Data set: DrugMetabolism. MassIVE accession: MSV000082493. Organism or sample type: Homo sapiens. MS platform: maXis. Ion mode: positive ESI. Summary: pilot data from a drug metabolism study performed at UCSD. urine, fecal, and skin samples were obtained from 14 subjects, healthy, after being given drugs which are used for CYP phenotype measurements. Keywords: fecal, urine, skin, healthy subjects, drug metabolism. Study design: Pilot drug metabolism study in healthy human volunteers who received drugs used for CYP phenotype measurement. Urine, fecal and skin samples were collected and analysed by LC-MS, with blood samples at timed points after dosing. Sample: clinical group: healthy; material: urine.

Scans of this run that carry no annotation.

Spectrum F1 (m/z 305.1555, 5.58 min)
#1 125.090	7
#2 167.990	5
#3 207.128	8
#4 244.051	10
#5 261.066	7
#6 263.173	14
#7 264.051	7
#8 267.019	7
#9 268.025	8
#10 285.053	13
#11 303.204	5
#12 305.160	100

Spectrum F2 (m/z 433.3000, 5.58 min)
#1 80.942	6
#2 149.059	8
#3 164.992	6
#4 171.012	6
#5 180.071	8
#6 194.997	14
#7 197.009	12
#8 198.993	7
#9 211.987	17
#10 213.009	12
#11 215.016	7
#12 229.002	8
#13 243.094	8
#14 267.100	9
#15 280.090	8
#16 281.107	16
#17 283.087	7
#18 284.086	8
#19 297.098	6
#20 299.082	8
#21 299.192	7
#22 300.885	8
#23 305.141	8
#24 313.138	6
#25 349.306	9
#26 363.026	8
#27 389.209	10
#28 431.180	9
#29 431.255	8
#30 433.298	100

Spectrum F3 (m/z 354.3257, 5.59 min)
#1 75.019	4
#2 77.001	10
#3 95.020	6
#4 97.099	4
#5 111.114	5
#6 117.067	12
#7 131.084	4
#8 134.101	5
#9 135.078	5
#10 139.141	6
#11 154.923	4
#12 181.121	4
#13 205.028	4
#14 205.163	5
#15 209.086	4
#16 218.873	4
#17 222.195	4
#18 237.222	7
#19 275.246	4
#20 278.148	4
#21 295.282	13
#22 312.276	5
#23 313.285	21
#24 313.326	5
#25 314.297	9
#26 316.104	4
#27 317.996	4
#28 318.089	4
#29 331.226	6
#30 331.302	100
#31 331.343	4
#32 332.307	34
#33 337.803	4
#34 349.289	5
#35 349.318	8
#36 352.181	6

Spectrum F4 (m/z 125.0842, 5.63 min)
#1 83.055	15
#2 84.038	24
#3 115.959	16
#4 116.969	41
#5 125.081	100

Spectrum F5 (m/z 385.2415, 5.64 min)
#1 194.058	18
#2 194.957	12
#3 213.977	21
#4 218.928	10
#5 254.243	15
#6 258.802	11
#7 301.125	17
#8 309.220	11
#9 319.186	13
#10 321.289	13
#11 321.313	28
#12 338.340	30
#13 341.226	12
#14 341.934	10
#15 383.161	18
#16 383.273	13
#17 385.236	100

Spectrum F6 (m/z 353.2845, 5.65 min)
#1 75.023	7
#2 76.999	9
#3 93.033	4
#4 95.015	10
#5 99.046	6
#6 101.037	4
#7 107.052	5
#8 109.104	5
#9 113.075	4
#10 113.128	4
#11 117.069	10
#12 123.122	5
#13 127.085	8
#14 127.157	5
#15 129.072	12
#16 131.086	10
#17 147.083	5
#18 165.093	5
#19 169.184	5
#20 183.118	4
#21 189.124	5
#22 231.028	4
#23 261.216	4
#24 271.241	7
#25 281.132	4
#26 294.082	4
#27 295.291	5
#28 310.917	5
#29 313.288	20
#30 314.300	6
#31 331.305	100
#32 331.670	4
#33 332.299	12
#34 349.314	12
#35 350.322	4
#36 351.173	5

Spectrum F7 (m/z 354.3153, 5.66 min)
#1 75.020	7
#2 77.000	8
#3 79.017	3
#4 85.042	2
#5 95.010	4
#6 98.100	2
#7 109.046	2
#8 113.074	2
#9 117.070	5
#10 120.049	2
#11 129.072	3
#12 131.085	5
#13 139.149	2
#14 145.101	2
#15 147.082	4
#16 157.088	2
#17 161.099	3
#18 163.106	2
#19 167.107	2
#20 181.160	2
#21 208.133	2
#22 279.136	2
#23 294.100	3
#24 295.283	9
#25 312.281	3
#26 313.295	23
#27 314.297	5
#28 315.315	2
#29 330.296	2
#30 331.303	100
#31 332.306	28
#32 333.301	4
#33 349.314	15
#34 350.324	2
#35 352.361	2
#36 354.318	56

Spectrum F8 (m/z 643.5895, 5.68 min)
#1 89.058	5
#2 122.015	10
#3 137.006	6
#4 153.001	7
#5 171.017	16
#6 236.889	4
#7 330.156	6
#8 340.130	5
#9 378.095	5
#10 389.292	5
#11 391.303	30
#12 392.311	10
#13 407.308	10
#14 442.698	5
#15 459.082	7
#16 459.255	9
#17 475.183	9
#18 476.175	7
#19 509.228	4
#20 534.891	5
#21 598.113	5
#22 625.994	5
#23 640.241	7
#24 640.448	5
#25 641.482	14
#26 643.591	100

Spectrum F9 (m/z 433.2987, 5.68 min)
#1 94.022	6
#2 94.077	7
#3 113.128	9
#4 151.023	7
#5 163.072	9
#6 164.983	6
#7 165.983	13
#8 179.007	7
#9 194.997	11
#10 197.010	30
#11 197.057	6
#12 198.996	15
#13 199.966	9
#14 210.993	16
#15 213.012	31
#16 214.000	7
#17 214.981	6
#18 228.996	17
#19 229.048	6
#20 247.017	7
#21 248.016	7
#22 250.019	8
#23 267.085	15
#24 268.091	16
#25 281.111	7
#26 282.112	6
#27 284.113	6
#28 301.103	7
#29 303.983	7
#30 312.300	7
#31 351.178	6
#32 388.311	9
#33 394.198	6
#34 431.213	6
#35 431.393	9
#36 433.296	100

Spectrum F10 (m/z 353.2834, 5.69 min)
#1 75.023	4
#2 77.003	11
#3 79.015	4
#4 95.010	4
#5 99.059	8
#6 101.036	5
#7 107.047	6
#8 113.080	4
#9 117.069	14
#10 129.072	9
#11 131.087	9
#12 135.079	3
#13 139.152	8
#14 145.099	4
#15 147.074	5
#16 149.097	7
#17 153.094	4
#18 153.110	3
#19 153.158	5
#20 155.129	4
#21 237.202	4
#22 273.219	4
#23 277.136	3
#24 285.250	4
#25 311.298	3
#26 313.292	39
#27 314.281	4
#28 329.279	5
#29 329.331	5
#30 331.260	3
#31 331.303	100
#32 332.306	20
#33 336.313	4
#34 349.314	12
#35 351.243	5
#36 353.284	20

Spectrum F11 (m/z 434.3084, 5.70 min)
#1 164.983	14
#2 178.999	31
#3 180.973	19
#4 182.989	17
#5 193.139	15
#6 194.998	33
#7 196.968	15
#8 197.010	62
#9 210.988	18
#10 213.005	86
#11 214.001	17
#12 220.038	12
#13 226.125	15
#14 229.001	27
#15 230.002	18
#16 235.125	14
#17 249.082	28
#18 253.196	12
#19 265.072	14
#20 268.088	23
#21 281.105	43
#22 282.111	20
#23 283.082	14
#24 283.106	14
#25 300.094	22
#26 305.241	14
#27 323.167	18
#28 325.101	17
#29 342.877	16
#30 352.173	16
#31 388.333	17
#32 391.108	14
#33 395.858	14
#34 410.315	15
#35 432.277	19
#36 434.306	100

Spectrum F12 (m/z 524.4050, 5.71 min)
#1 90.048	8
#2 147.085	7
#3 181.044	7
#4 205.125	8
#5 223.098	8
#6 224.099	7
#7 248.995	7
#8 279.202	8
#9 283.011	8
#10 301.703	8
#11 309.192	7
#12 313.295	10
#13 331.305	50
#14 333.306	18
#15 357.052	7
#16 364.987	6
#17 367.766	8
#18 368.137	7
#19 378.779	8
#20 389.242	7
#21 411.786	7
#22 420.982	7
#23 425.023	7
#24 434.249	8
#25 441.061	9
#26 450.808	6
#27 461.200	8
#28 461.315	12
#29 484.896	7
#30 488.058	7
#31 500.947	7
#32 521.381	15
#33 521.491	6
#34 522.281	10
#35 522.601	100
#36 524.411	19

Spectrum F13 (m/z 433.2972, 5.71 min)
#1 164.981	5
#2 165.068	6
#3 179.003	9
#4 195.002	7
#5 196.986	5
#6 197.013	14
#7 198.011	6
#8 213.006	22
#9 214.016	5
#10 223.100	7
#11 227.148	5
#12 228.999	24
#13 229.989	7
#14 231.014	5
#15 249.066	8
#16 251.071	5
#17 263.094	5
#18 265.096	8
#19 267.090	5
#20 275.128	5
#21 281.099	19
#22 282.856	6
#23 284.197	5
#24 301.090	5
#25 340.104	7
#26 349.192	11
#27 351.172	12
#28 363.023	6
#29 364.859	5
#30 385.180	6
#31 386.806	5
#32 388.311	5
#33 393.061	6
#34 431.175	7
#35 431.234	5
#36 433.300	100

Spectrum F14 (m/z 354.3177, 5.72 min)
#1 76.999	10
#2 78.994	3
#3 83.081	4
#4 93.032	7
#5 95.012	6
#6 97.098	2
#7 99.061	2
#8 101.033	3
#9 108.055	3
#10 111.113	4
#11 113.063	2
#12 113.078	2
#13 117.081	3
#14 121.063	2
#15 131.087	4
#16 132.084	2
#17 147.079	8
#18 150.097	3
#19 181.205	2
#20 204.184	2
#21 261.026	2
#22 295.290	3
#23 297.281	3
#24 313.290	21
#25 314.297	14
#26 316.291	2
#27 329.269	4
#28 329.865	3
#29 331.303	100
#30 332.306	17
#31 333.307	4
#32 334.326	2
#33 349.316	18
#34 352.168	2
#35 352.406	2
#36 354.321	64

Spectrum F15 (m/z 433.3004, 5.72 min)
#1 138.984	5
#2 178.999	5
#3 180.983	8
#4 194.997	14
#5 196.002	6
#6 196.980	10
#7 197.010	13
#8 197.128	3
#9 199.000	5
#10 209.065	5
#11 213.010	16
#12 213.045	5
#13 214.011	4
#14 214.983	4
#15 215.982	4
#16 229.000	7
#17 235.201	4
#18 264.101	3
#19 265.078	6
#20 267.091	12
#21 268.089	7
#22 280.180	4
#23 281.105	9
#24 282.103	11
#25 283.086	7
#26 297.104	7
#27 299.126	4
#28 301.057	3
#29 352.202	3
#30 365.287	4
#31 385.358	6
#32 415.079	4
#33 430.295	4
#34 431.265	8
#35 431.307	5
#36 433.300	100

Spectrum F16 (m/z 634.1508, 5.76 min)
#1 203.177	1
#2 224.065	4
#3 225.041	2
#4 225.064	2
#5 226.062	2
#6 227.055	3
#7 265.167	2
#8 285.036	4
#9 286.012	2
#10 286.054	2
#11 287.009	3
#12 300.071	3
#13 300.334	2
#14 301.070	3
#15 302.067	2
#16 309.117	2
#17 328.991	2
#18 355.069	2
#19 356.070	9
#20 357.066	6
#21 358.065	5
#22 359.067	2
#23 361.024	3
#24 371.104	3
#25 372.105	11
#26 373.102	9
#27 374.083	4
#28 374.103	4
#29 375.084	4
#30 430.086	2
#31 431.094	2
#32 446.114	2
#33 447.115	6
#34 448.112	2
#35 449.122	2
#36 634.151	100

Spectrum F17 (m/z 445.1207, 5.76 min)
#1 91.054	3
#2 121.104	5
#3 143.011	3
#4 149.019	3
#5 149.043	11
#6 165.082	6
#7 169.062	3
#8 213.136	6
#9 219.028	4
#10 219.115	3
#11 225.066	4
#12 225.990	3
#13 227.041	5
#14 239.093	3
#15 308.091	4
#16 342.024	7
#17 344.162	5
#18 346.095	4
#19 352.828	3
#20 355.074	7
#21 356.062	4
#22 359.028	100
#23 360.025	13
#24 361.036	11
#25 370.204	4
#26 377.017	3
#27 398.224	3
#28 426.381	4
#29 429.091	38
#30 430.084	12
#31 431.082	8
#32 433.047	3
#33 442.332	3
#34 443.290	3
#35 443.383	3
#36 445.120	13

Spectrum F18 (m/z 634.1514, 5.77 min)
#1 213.164	6
#2 217.018	6
#3 220.893	5
#4 223.067	4
#5 235.086	5
#6 241.099	6
#7 293.200	5
#8 297.751	4
#9 297.896	5
#10 299.077	5
#11 356.076	4
#12 357.068	4
#13 359.068	5
#14 371.095	4
#15 373.091	22
#16 374.106	9
#17 431.078	4
#18 432.082	4
#19 463.160	6
#20 469.071	4
#21 508.084	4
#22 587.477	5
#23 592.313	5
#24 595.010	4
#25 610.300	4
#26 613.028	6
#27 617.352	5
#28 619.344	4
#29 631.201	4
#30 631.376	4
#31 632.374	7
#32 632.409	4
#33 632.503	7
#34 632.542	4
#35 634.156	100

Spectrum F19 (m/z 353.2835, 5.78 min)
#1 75.019	7
#2 77.000	18
#3 79.016	6
#4 83.082	6
#5 84.085	2
#6 95.012	4
#7 99.056	8
#8 101.045	3
#9 103.054	2
#10 107.049	4
#11 111.111	2
#12 113.074	6
#13 117.069	10
#14 129.071	3
#15 131.087	17
#16 135.080	2
#17 143.085	2
#18 145.102	5
#19 147.079	6
#20 149.095	5
#21 154.105	3
#22 163.115	4
#23 203.148	4
#24 295.292	4
#25 303.276	4
#26 311.283	3
#27 313.235	3
#28 313.290	22
#29 314.294	12
#30 331.303	100
#31 332.313	8
#32 333.317	6
#33 334.054	4
#34 349.313	4
#35 351.262	4
#36 353.286	44

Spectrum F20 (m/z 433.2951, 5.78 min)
#1 145.038	4
#2 165.984	3
#3 178.998	4
#4 179.030	5
#5 180.973	3
#6 181.976	3
#7 194.991	9
#8 195.995	11
#9 197.009	12
#10 198.988	8
#11 210.987	8
#12 213.006	23
#13 214.984	3
#14 215.016	6
#15 227.087	4
#16 229.000	11
#17 230.969	4
#18 247.013	3
#19 261.057	3
#20 265.072	3
#21 266.088	4
#22 267.089	10
#23 281.103	9
#24 282.115	6
#25 283.070	4
#26 283.093	7
#27 285.081	5
#28 295.149	3
#29 307.149	3
#30 315.107	4
#31 351.183	10
#32 395.184	5
#33 409.295	4
#34 431.241	4
#35 431.432	3
#36 433.301	100

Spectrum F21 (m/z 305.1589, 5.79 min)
#1 202.862	5
#2 220.903	5
#3 221.132	13
#4 239.101	10
#5 249.932	5
#6 254.916	5
#7 264.892	6
#8 271.869	7
#9 286.014	7
#10 303.315	7
#11 305.159	100

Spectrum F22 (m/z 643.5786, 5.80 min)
#1 121.010	17
#2 122.017	24
#3 137.006	36
#4 142.938	17
#5 171.008	18
#6 213.047	20
#7 228.087	15
#8 247.199	19
#9 295.268	21
#10 315.172	16
#11 333.168	16
#12 337.085	18
#13 371.128	12
#14 391.303	100
#15 392.307	81
#16 419.173	16
#17 422.927	16
#18 471.973	12
#19 475.212	15
#20 503.080	12
#21 507.389	13
#22 563.152	12
#23 573.856	16
#24 602.484	15
#25 604.634	17
#26 622.026	15
#27 625.588	13
#28 640.269	16
#29 640.578	23
#30 641.300	16
#31 641.393	22
#32 641.541	19

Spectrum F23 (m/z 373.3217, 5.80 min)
#1 95.011	4
#2 109.045	7
#3 149.039	7
#4 149.058	16
#5 171.019	6
#6 280.206	5
#7 285.002	4
#8 287.006	7
#9 287.026	5
#10 303.272	5
#11 312.810	4
#12 315.250	6
#13 330.316	8
#14 331.291	9
#15 332.302	18
#16 354.332	9
#17 356.078	6
#18 371.282	8
#19 373.324	100

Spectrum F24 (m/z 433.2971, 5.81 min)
#1 164.982	4
#2 179.001	11
#3 181.982	2
#4 194.995	13
#5 195.989	4
#6 196.971	3
#7 197.013	9
#8 198.003	3
#9 198.987	5
#10 199.006	3
#11 210.992	9
#12 213.004	17
#13 214.007	3
#14 214.979	7
#15 228.996	7
#16 231.027	2
#17 247.012	4
#18 257.931	3
#19 265.072	3
#20 265.126	3
#21 267.012	3
#22 267.089	8
#23 281.058	3
#24 281.109	3
#25 282.100	5
#26 283.078	3
#27 297.099	5
#28 299.105	2
#29 323.220	3
#30 337.108	3
#31 409.284	3
#32 410.992	3
#33 431.136	3
#34 431.190	3
#35 431.240	3
#36 433.300	100

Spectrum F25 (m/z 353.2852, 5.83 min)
#1 75.025	3
#2 77.001	6
#3 79.019	3
#4 83.078	2
#5 95.012	9
#6 97.041	4
#7 99.037	2
#8 99.058	3
#9 103.057	5
#10 111.118	4
#11 115.052	3
#12 117.071	2
#13 121.063	3
#14 122.098	3
#15 129.073	6
#16 147.082	6
#17 160.946	3
#18 165.095	3
#19 175.114	3
#20 177.129	3
#21 200.845	3
#22 249.218	3
#23 255.208	3
#24 267.118	3
#25 295.284	4
#26 309.136	3
#27 313.293	25
#28 314.293	9
#29 331.302	100
#30 332.303	14
#31 333.293	4
#32 349.314	10
#33 350.310	5
#34 351.125	3
#35 351.242	4
#36 353.288	14

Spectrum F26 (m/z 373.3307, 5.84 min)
#1 95.014	6
#2 131.093	8
#3 135.072	7
#4 145.097	5
#5 147.111	7
#6 149.056	10
#7 149.097	7
#8 186.118	6
#9 196.057	7
#10 201.913	6
#11 242.152	4
#12 255.002	5
#13 260.028	9
#14 281.243	5
#15 285.006	6
#16 286.009	5
#17 309.308	5
#18 313.283	7
#19 328.060	6
#20 330.295	5
#21 331.305	29
#22 332.319	4
#23 336.749	5
#24 355.069	12
#25 355.311	8
#26 360.442	5
#27 371.202	7
#28 371.264	5
#29 373.327	100

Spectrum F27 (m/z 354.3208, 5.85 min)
#1 75.020	9
#2 76.999	13
#3 85.102	3
#4 91.052	2
#5 95.014	5
#6 97.098	2
#7 99.061	4
#8 101.038	2
#9 107.053	2
#10 117.064	2
#11 127.089	7
#12 130.861	2
#13 131.085	5
#14 147.079	10
#15 149.072	2
#16 149.097	5
#17 150.093	2
#18 175.129	2
#19 181.192	2
#20 234.812	2
#21 249.154	2
#22 285.264	3
#23 293.128	2
#24 293.181	2
#25 295.279	4
#26 311.271	4
#27 313.240	2
#28 313.291	24
#29 314.291	6
#30 331.304	100
#31 331.748	2
#32 332.306	37
#33 333.305	3
#34 349.316	11
#35 350.318	4
#36 354.319	65

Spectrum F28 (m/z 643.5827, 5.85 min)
#1 121.011	23
#2 137.010	11
#3 157.092	17
#4 221.903	8
#5 223.013	9
#6 300.139	7
#7 337.098	8
#8 338.101	7
#9 338.179	6
#10 341.303	9
#11 372.283	6
#12 389.307	6
#13 391.262	6
#14 391.303	44
#15 391.354	10
#16 393.292	10
#17 395.343	8
#18 407.301	12
#19 407.340	9
#20 431.134	7
#21 445.953	8
#22 447.767	7
#23 475.193	7
#24 476.190	9
#25 495.102	6
#26 621.050	7
#27 622.984	11
#28 641.464	8
#29 643.588	100

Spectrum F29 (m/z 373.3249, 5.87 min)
#1 89.040	4
#2 95.012	5
#3 129.053	4
#4 149.055	20
#5 150.060	4
#6 167.033	4
#7 205.076	4
#8 225.070	5
#9 229.969	5
#10 267.247	4
#11 272.836	4
#12 282.208	10
#13 285.010	3
#14 299.066	5
#15 313.294	10
#16 321.949	3
#17 328.972	5
#18 330.305	6
#19 331.245	3
#20 331.304	7
#21 332.309	3
#22 334.275	3
#23 351.329	5
#24 354.314	4
#25 355.063	5
#26 355.309	5
#27 356.313	4
#28 357.066	4
#29 369.732	4
#30 371.202	7
#31 371.311	6
#32 373.325	100

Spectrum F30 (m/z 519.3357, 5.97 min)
#1 121.014	2
#2 149.020	2
#3 223.069	2
#4 235.052	18
#5 264.149	2
#6 282.892	2
#7 290.820	2
#8 291.115	20
#9 292.118	2
#10 293.112	2
#11 295.035	3
#12 299.064	2
#13 328.690	2
#14 332.136	2
#15 347.177	70
#16 348.143	2
#17 348.183	12
#18 349.183	4
#19 365.186	2
#20 399.883	2
#21 402.908	2
#22 403.157	2
#23 403.241	54
#24 404.246	15
#25 408.794	2
#26 416.982	2
#27 424.734	2
#28 439.796	2
#29 453.004	2
#30 459.247	3
#31 459.302	100
#32 460.305	35
#33 461.317	11
#34 481.277	9
#35 482.223	2
#36 483.088	2
